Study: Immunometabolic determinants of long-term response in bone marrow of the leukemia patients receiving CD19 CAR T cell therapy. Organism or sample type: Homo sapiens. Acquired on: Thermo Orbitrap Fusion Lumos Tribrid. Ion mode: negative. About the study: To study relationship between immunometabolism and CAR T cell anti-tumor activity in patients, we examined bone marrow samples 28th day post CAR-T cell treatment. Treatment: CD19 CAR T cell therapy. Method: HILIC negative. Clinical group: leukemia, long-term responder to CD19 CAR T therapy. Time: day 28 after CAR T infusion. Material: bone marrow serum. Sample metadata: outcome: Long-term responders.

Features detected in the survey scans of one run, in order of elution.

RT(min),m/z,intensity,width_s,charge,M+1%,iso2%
1.22,179.038,4.6e5,12,-,-,-
1.22,411.185,2.2e5,6,-,-,-
1.22,415.322,2.0e5,5,-,-,-
1.22,343.228,1.6e5,3,-,-,-
1.22,82.954,1.5e5,6,-,-,-
1.22,89.027,1.4e5,7,-,-,-
1.22,121.044,1.2e5,17,-,-,-
1.22,317.212,9.0e4,5,-,-,-
1.23,119.017,1.2e6,10,-,-,-
1.23,295.228,6.8e5,5,-,-,-
1.23,112.015,3.6e5,9,-,-,-
1.23,208.976,2.0e5,6,-,-,-
1.23,169.123,1.9e5,5,-,-,-
1.23,281.257,1.7e5,9,-,-,-
1.23,227.165,1.6e5,9,-,-,-
1.23,158.912,1.4e5,25,-,-,-
1.23,365.247,1.3e5,3,-,-,-
1.23,415.197,1.3e5,4,-,-,-
1.23,263.950,1.2e5,6,-,-,-
1.23,230.013,1.1e5,8,-,-,-
1.23,98.025,1.1e5,13,-,-,-
1.23,393.278,1.1e5,3,-,-,-
1.23,116.933,1.1e5,3,-,-,-
1.23,279.241,1.1e5,6,-,-,-
1.23,428.220,1.0e5,3,-,-,-
1.23,227.129,9.6e4,10,-,-,-
1.23,215.002,9.1e4,4,-,-,-
1.23,180.061,8.4e4,6,-,-,-
1.23,353.216,8.4e4,3,-,-,-
1.23,215.092,7.9e4,7,-,-,-
1.23,131.035,7.7e4,15,-,-,-
1.23,216.034,7.3e4,4,-,-,-
1.24,165.092,6.8e5,4,-,-,-
1.24,339.254,3.6e5,4,-,-,-
1.24,197.155,2.8e5,4,-,-,-
1.24,294.064,2.5e5,5,-,-,-
1.24,124.991,2.2e5,5,-,-,-
1.24,255.197,1.7e5,14,-,-,-
1.24,325.239,1.5e5,3,-,-,-
1.24,377.236,1.5e5,6,-,-,-
1.24,353.270,1.4e5,3,-,-,-
1.24,292.192,1.3e5,7,-,-,-
1.24,165.019,1.3e5,7,-,-,-
1.24,265.075,1.3e5,13,-,-,-
1.24,285.244,1.2e5,3,-,-,-
1.24,341.196,1.1e5,9,-,-,-
1.24,379.216,1.1e5,2,-,-,-
1.24,165.041,9.9e4,12,-,-,-
1.24,327.191,9.5e4,4,-,-,-
1.24,226.145,9.3e4,6,-,-,-
1.24,151.071,8.9e4,15,-,-,-
1.24,247.170,8.8e4,4,-,-,-
1.24,114.020,8.6e4,7,-,-,-
1.24,112.999,7.3e4,5,-,-,-
1.25,311.223,8.5e5,3,1,21,-
1.25,337.238,4.4e5,3,-,-,-
1.25,113.989,3.5e5,251,-,-,-
1.25,313.120,3.5e5,15,-,-,-
1.25,309.207,3.4e5,3,-,-,-
1.25,345.244,2.4e5,4,-,-,-
1.25,357.088,2.1e5,5,-,-,-
1.25,285.207,1.9e5,3,-,-,-
1.25,167.108,1.4e5,4,-,-,-
1.25,241.012,1.1e5,6,-,-,-
1.25,361.238,9.1e4,9,-,-,-
1.25,279.251,7.7e4,5,-,-,-
1.26,313.239,6.6e5,4,1,18,-
1.26,215.165,4.8e5,4,-,-,-
1.26,269.249,4.1e5,10,1,24,-
1.26,377.200,4.0e5,6,-,-,-
1.26,561.488,3.5e5,5,1,40,-
1.26,279.197,2.6e5,3,-,-,-
1.26,188.072,2.2e5,2,-,-,-
1.26,211.098,1.6e5,5,-,-,-
1.26,299.223,9.6e4,3,-,-,-
1.26,76.970,9.3e4,9,-,-,-
1.26,143.108,8.1e4,12,-,-,-
1.26,166.994,8.1e4,7,-,-,-
1.27,296.071,2.5e5,3,-,-,-
1.27,533.458,2.1e5,5,-,-,-
1.27,283.192,1.6e5,5,-,-,-
1.27,479.411,1.4e5,4,-,-,-
1.27,375.185,1.4e5,5,-,-,-
1.27,206.155,1.3e5,10,-,-,-
1.27,291.989,9.5e4,9,-,-,-
1.28,411.348,5.4e5,7,1,23,-
1.28,531.442,4.7e5,5,1,36,-
1.28,195.139,4.5e5,5,-,-,-
1.28,145.049,4.1e5,13,-,-,-
1.28,620.454,3.2e5,3,-,-,-
1.28,160.937,2.3e5,17,-,-,-
1.28,497.386,2.0e5,5,-,-,-
1.28,245.569,1.8e5,3,-,-,-
1.28,453.395,1.4e5,4,-,-,-
1.28,235.972,1.3e5,7,-,-,-
1.28,469.390,1.1e5,2,-,-,-
1.28,130.066,9.2e4,3,-,-,-
1.29,193.090,9.1e5,3,-,-,-
1.29,503.411,7.2e5,5,1,39,-
1.29,155.062,5.0e5,9,-,-,-
1.29,289.992,4.9e5,228,-,-,-
1.29,477.395,4.3e5,5,1,34,-
1.29,257.212,4.0e5,3,-,-,-
1.29,415.217,2.8e5,4,-,-,-
1.29,505.426,2.6e5,6,-,-,-
1.29,239.577,1.8e5,3,-,-,-
1.29,179.071,1.7e5,6,-,-,-
1.29,495.279,1.6e5,3,-,-,-
1.29,162.020,1.1e5,13,-,-,-
1.30,529.427,6.8e5,5,1,40,-
1.30,515.411,5.2e5,3,1,37,-
1.30,285.125,4.5e5,3,-,-,-
1.30,239.085,4.4e5,3,2,26,-
1.30,638.465,3.8e5,7,1,48,-
1.30,246.075,2.3e5,3,-,-,-
1.30,424.198,2.2e5,7,-,-,-
1.30,527.411,1.7e5,5,-,-,-
1.30,553.427,1.6e5,5,-,-,-
1.30,431.139,1.5e5,3,-,-,-
1.30,158.945,1.5e5,5,-,-,-
1.30,640.479,1.4e5,5,-,-,-
1.30,439.380,1.4e5,3,-,-,-
1.30,160.943,1.1e5,6,-,-,-
1.30,105.016,8.3e4,11,-,-,-
1.31,501.395,9.4e5,6,1,30,-
1.31,451.380,5.3e5,5,1,41,-
1.31,199.007,4.2e5,5,-,-,-
1.31,636.449,4.0e5,6,1,47,-
1.31,437.364,3.4e5,5,-,-,-
1.31,183.049,1.7e5,4,-,-,-
1.31,383.045,1.5e5,3,-,-,-
1.31,162.982,1.5e5,45,-,-,-
1.31,228.981,1.3e5,19,-,-,-
1.31,171.056,1.1e5,4,-,-,-
1.32,571.437,1.1e6,4,1,48,-
1.32,451.343,8.0e5,6,-,-,-
1.32,435.348,7.5e5,5,-,-,-
1.32,475.380,7.3e5,5,1,44,-
1.32,499.380,4.9e5,3,-,-,-
1.32,254.061,4.8e5,12,-,-,-
1.32,347.260,2.1e5,6,-,-,-
1.32,463.380,1.9e5,5,-,-,-
1.32,195.066,1.7e5,6,-,-,-
1.32,177.041,1.4e5,10,-,-,-
1.32,512.360,1.2e5,3,-,-,-
1.32,195.045,9.7e4,7,-,-,-
1.33,423.349,1.1e6,3,1,38,-
1.33,547.437,9.5e5,6,1,39,-
1.33,579.499,9.0e5,4,1,42,-
1.33,551.468,7.6e5,6,1,38,-
1.33,431.317,5.8e5,4,-,-,-
1.33,298.087,5.2e5,10,-,-,-
1.33,461.364,3.6e5,4,-,-,-
1.33,305.216,3.5e5,14,-,-,-
1.33,469.354,2.7e5,7,-,-,-
1.33,459.348,2.5e5,5,-,-,-
1.33,207.012,2.3e5,3,-,-,-
1.33,581.515,2.1e5,3,-,-,-
1.33,232.059,1.3e5,2,-,-,-
1.33,95.952,1.2e5,2,-,-,-
1.33,169.087,8.3e4,14,-,-,-
1.34,419.317,1.1e6,5,1,27,-
1.34,569.479,1.0e6,5,1,38,-
1.34,545.422,8.5e5,5,1,38,-
1.34,134.061,5.4e5,3,-,-,-
1.34,471.348,4.4e5,4,-,-,-
1.34,408.049,4.4e5,4,-,-,-
1.34,405.301,4.2e5,7,-,-,-
1.34,403.359,3.3e5,2,-,-,-
1.34,587.433,3.3e5,4,-,-,-
1.34,205.035,3.1e5,13,-,-,-
1.34,410.238,3.1e5,2,-,-,-
1.34,395.317,2.7e5,5,-,-,-
1.34,73.515,2.6e5,3,-,-,-
1.34,397.333,2.5e5,6,-,-,-
1.34,330.032,2.3e5,3,-,-,-
1.34,409.333,2.2e5,9,-,-,-
1.34,73.514,1.8e5,4,-,-,-
1.34,216.034,1.6e5,3,-,-,-
1.34,561.416,1.6e5,9,-,-,-
1.34,160.911,1.5e5,30,-,-,-
1.34,585.419,1.4e5,4,-,-,-
1.35,388.253,1.3e6,3,1,24,-
1.35,110.976,1.2e6,5,-,-,-
1.35,443.317,1.1e6,3,1,28,-
1.35,249.008,9.9e5,3,-,-,-
1.35,417.302,6.9e5,4,1,26,-
1.35,453.232,6.4e5,4,1,40,-
1.35,397.169,6.3e5,3,-,-,-
1.35,291.200,4.4e5,14,-,-,-
1.35,425.328,4.2e5,7,-,-,-
1.35,178.297,3.7e5,6,-,-,-
1.35,407.317,3.7e5,5,-,-,-
1.35,543.406,2.3e5,4,-,-,-
1.35,553.483,2.2e5,2,-,-,-
1.35,475.343,2.1e5,5,-,-,-
1.35,510.344,1.8e5,5,-,-,-
1.35,477.359,1.7e5,7,-,-,-
1.35,347.296,1.6e5,5,-,-,-
1.35,481.390,1.5e5,9,-,-,-
1.35,250.145,1.5e5,18,-,-,-
1.36,565.448,1.1e6,6,1,37,-
1.36,589.448,1.0e6,7,1,42,-
1.36,393.301,1.0e6,4,1,26,-
1.36,433.333,9.5e5,3,1,33,-
1.36,453.359,8.2e5,4,1,29,-
1.36,515.375,7.1e5,5,1,36,-
1.36,449.328,6.1e5,7,1,28,-
1.36,607.459,3.8e5,6,1,41,-
1.36,403.286,2.4e5,6,-,-,-
1.36,452.347,2.2e5,6,-,-,-
1.36,479.374,2.2e5,5,-,-,-
1.36,508.328,1.8e5,4,-,-,-
1.36,513.360,1.2e5,5,-,-,-
1.37,461.328,1.3e6,7,1,29,-
1.37,386.237,1.1e6,2,-,-,-
1.37,658.491,1.1e6,5,1,44,-
1.37,435.312,1.1e6,6,1,24,-
1.37,429.302,1.1e6,3,1,30,-
1.37,654.460,6.3e5,4,1,42,-
1.37,523.437,4.8e5,7,1,36,-
1.37,487.343,4.6e5,6,-,-,-
1.37,411.312,4.3e5,6,-,-,-
1.37,369.301,4.3e5,3,-,-,-
1.37,530.370,4.1e5,4,-,-,-
1.37,563.432,3.3e5,7,-,-,-
1.37,218.097,3.2e5,2,-,-,-
1.37,531.370,3.1e5,7,-,-,-
1.37,500.324,2.1e5,4,-,-,-
1.37,603.430,2.1e5,6,-,-,-
1.37,605.443,2.0e5,6,-,-,-
1.37,178.299,2.0e5,8,-,-,-
1.37,248.973,2.0e5,29,-,-,-
1.37,309.243,1.8e5,4,-,-,-
1.37,454.282,1.7e5,3,-,-,-
1.37,584.417,1.4e5,6,-,-,-
1.37,384.222,1.2e5,2,-,-,-
1.38,204.082,6.6e5,3,-,-,-
1.38,362.237,5.5e5,2,-,-,-
1.38,355.286,5.0e5,3,-,-,-
1.38,528.355,4.6e5,4,1,35,-
1.38,203.074,4.3e5,2,-,-,-
1.38,526.339,3.9e5,4,-,-,-
1.38,360.222,3.2e5,2,-,-,-
1.38,582.402,2.9e5,3,-,-,-
1.38,574.397,2.9e5,2,-,-,-
1.38,556.386,2.8e5,3,-,-,-
1.38,554.370,2.7e5,3,-,-,-
1.38,423.312,2.5e5,7,-,-,-
1.38,630.459,2.4e5,2,-,-,-
1.38,552.355,2.3e5,5,-,-,-
1.38,415.286,1.8e5,5,-,-,-
1.38,381.301,1.8e5,6,-,-,-
1.39,161.914,1.4e6,5,-,-,-
1.39,137.024,1.3e6,3,-,-,-
1.39,245.067,9.8e5,5,2,25,-
1.39,146.966,6.4e5,3,-,-,-
1.39,367.285,6.2e5,5,1,22,-
1.39,327.254,6.1e5,5,1,26,-
1.39,513.416,4.8e5,4,1,41,-
1.39,369.029,4.4e5,3,-,-,-
1.39,375.291,4.3e5,3,-,-,-
1.39,580.386,3.6e5,2,-,-,-
1.39,551.305,3.1e5,4,-,-,-
1.39,321.244,3.0e5,3,-,-,-
1.39,469.390,2.8e5,3,-,-,-
1.39,524.323,2.0e5,3,-,-,-
1.40,600.413,1.1e6,3,1,45,-
1.40,602.428,4.3e5,5,-,-,-
1.40,572.381,2.7e5,5,-,-,-
1.40,204.981,2.6e5,4,-,-,-
1.40,598.397,2.5e5,3,-,-,-
1.40,546.365,2.3e5,6,1,48,-
1.40,613.505,2.0e5,3,-,-,-
1.40,502.339,1.8e5,5,-,-,-
1.40,353.270,1.3e6,5,1,23,-
1.40,239.075,1.3e6,3,2,19,-
1.40,295.228,8.8e5,3,-,-,-
1.40,315.254,7.4e5,4,1,23,-
1.40,609.474,7.1e5,6,1,47,-
1.40,115.004,7.0e5,9,-,-,-
1.40,415.216,7.0e5,4,-,-,-
1.40,253.145,6.8e5,5,-,-,-
1.40,383.044,6.1e5,3,-,-,-
1.40,93.035,5.7e5,3,-,-,-
1.40,399.185,5.0e5,5,-,-,-
1.40,379.286,5.0e5,5,-,-,-
1.40,209.155,4.9e5,2,-,-,-
1.40,440.347,4.4e5,9,-,-,-
1.40,611.489,4.1e5,5,-,-,-
1.40,182.989,3.9e5,67,-,-,-
1.40,220.147,3.8e5,6,-,-,-
1.40,477.163,3.1e5,2,-,-,-
1.40,293.212,3.1e5,3,-,-,-
1.40,237.150,3.0e5,3,-,-,-
1.40,379.195,2.2e5,3,-,-,-
1.40,421.297,2.0e5,5,-,-,-
1.40,503.339,1.8e5,6,-,-,-
1.40,207.139,1.7e5,75,-,-,-
1.40,564.435,1.5e5,4,-,-,-
1.41,221.155,1.4e6,6,1,14,-
1.41,337.239,1.3e6,4,1,20,-
1.41,485.385,1.2e6,3,1,33,-
1.41,239.085,1.2e6,3,2,26,-
1.41,269.212,1.2e6,3,1,18,-
1.41,267.197,1.2e6,2,-,-,-
1.41,309.171,9.5e5,5,1,26,-
1.41,507.369,9.0e5,5,1,30,-
1.41,453.323,7.6e5,3,1,27,-
1.41,363.254,7.5e5,5,1,25,-
1.41,533.385,6.9e5,7,1,44,-
1.41,349.239,6.3e5,4,-,-,-
1.41,138.056,6.2e5,3,-,-,-
1.41,409.296,6.2e5,6,1,29,-
1.41,163.076,5.8e5,11,-,-,-
1.41,407.281,5.7e5,5,1,39,-
1.41,246.075,5.5e5,3,-,-,-
1.41,505.354,4.0e5,7,1,39,-
1.41,277.184,3.8e5,14,-,-,-
1.41,209.082,3.5e5,3,-,-,-
1.41,361.238,3.3e5,4,-,-,-
1.41,477.323,3.3e5,7,-,-,-
1.41,467.338,3.1e5,6,-,-,-
1.41,231.052,3.0e5,2,-,-,-
1.41,551.396,2.7e5,7,-,-,-
1.41,459.312,2.6e5,6,-,-,-
1.41,122.976,2.4e5,10,-,-,-
1.41,549.381,2.2e5,5,-,-,-
1.41,375.254,2.0e5,5,-,-,-
1.41,237.109,2.0e5,5,-,-,-
1.41,465.323,2.0e5,7,-,-,-
1.41,379.250,1.9e5,5,-,-,-
1.41,104.010,1.7e5,19,-,-,-
1.41,229.181,1.6e5,3,-,-,-
1.41,267.091,1.6e5,15,-,-,-
1.41,544.349,1.5e5,10,-,-,-
1.41,497.385,1.4e5,2,-,-,-
1.41,199.007,1.4e5,6,-,-,-
1.41,251.129,1.3e5,6,-,-,-
1.41,225.113,1.3e5,4,-,-,-
1.41,179.071,1.3e5,3,-,-,-
1.41,361.129,1.2e5,4,-,-,-
1.42,268.040,1.3e6,2,-,-,-
1.42,401.201,8.7e5,3,1,19,-
1.42,323.223,8.6e5,4,1,20,-
1.42,425.201,8.4e5,4,1,25,-
1.42,479.338,8.1e5,8,1,28,-
1.42,377.270,8.0e5,4,1,27,-
1.42,185.118,7.6e5,29,-,-,-
1.42,183.103,7.2e5,3,-,-,-
1.42,327.218,6.7e5,2,-,-,-
1.42,216.034,5.2e5,2,-,-,-
1.42,335.223,5.1e5,6,-,-,-
1.42,167.035,4.8e5,3,-,-,-
1.42,177.041,4.5e5,3,-,-,-
1.42,381.265,4.1e5,4,-,-,-
1.42,201.150,3.8e5,4,-,-,-
1.42,277.145,3.7e5,3,-,-,-
1.42,433.296,3.4e5,6,-,-,-
1.42,553.411,3.2e5,7,-,-,-
1.42,283.228,3.1e5,2,-,-,-
1.42,223.098,2.9e5,2,-,-,-
1.42,353.233,2.9e5,4,-,-,-
1.42,265.217,2.7e5,4,-,-,-
1.42,443.175,2.7e5,2,-,-,-
1.42,211.134,2.6e5,14,-,-,-
1.42,149.061,2.2e5,3,-,-,-
1.42,365.234,2.0e5,3,-,-,-
1.42,405.265,2.0e5,12,-,-,-
1.42,383.280,2.0e5,7,-,-,-
1.42,227.165,2.0e5,4,-,-,-
1.42,447.312,1.9e5,11,-,-,-
1.42,367.249,1.9e5,5,-,-,-
1.42,209.118,1.7e5,2,-,-,-
1.42,463.307,1.6e5,3,-,-,-
1.42,178.994,1.6e5,69,-,-,-
1.42,287.223,1.6e5,4,-,-,-
1.42,267.233,1.5e5,12,-,-,-
1.42,488.347,1.3e5,5,-,-,-
1.42,393.265,1.3e5,12,-,-,-
1.42,559.399,1.2e5,5,-,-,-
1.42,71.014,1.2e5,5,-,-,-
1.42,291.989,1.2e5,14,-,-,-
1.43,283.109,7.6e5,3,1,19,-
1.43,329.234,4.4e5,2,-,-,-
1.43,199.098,2.7e5,7,-,-,-
1.43,249.113,2.3e5,2,-,-,-
1.44,160.040,3.5e5,3,-,-,-
1.44,99.009,1.8e5,3,-,-,-
1.45,129.019,1.4e6,3,-,-,-
1.45,205.035,1.3e6,2,-,-,-
1.45,268.031,9.0e5,2,-,-,-
1.45,333.207,4.5e5,12,-,-,-
1.45,157.051,4.3e5,5,-,-,-
1.45,227.129,2.9e5,6,-,-,-
1.45,173.009,2.9e5,3,-,-,-
1.45,193.087,2.4e5,3,-,-,-
1.45,507.224,2.2e5,4,-,-,-
1.45,111.009,2.2e5,2,-,-,-
1.45,85.029,2.0e5,3,-,-,-
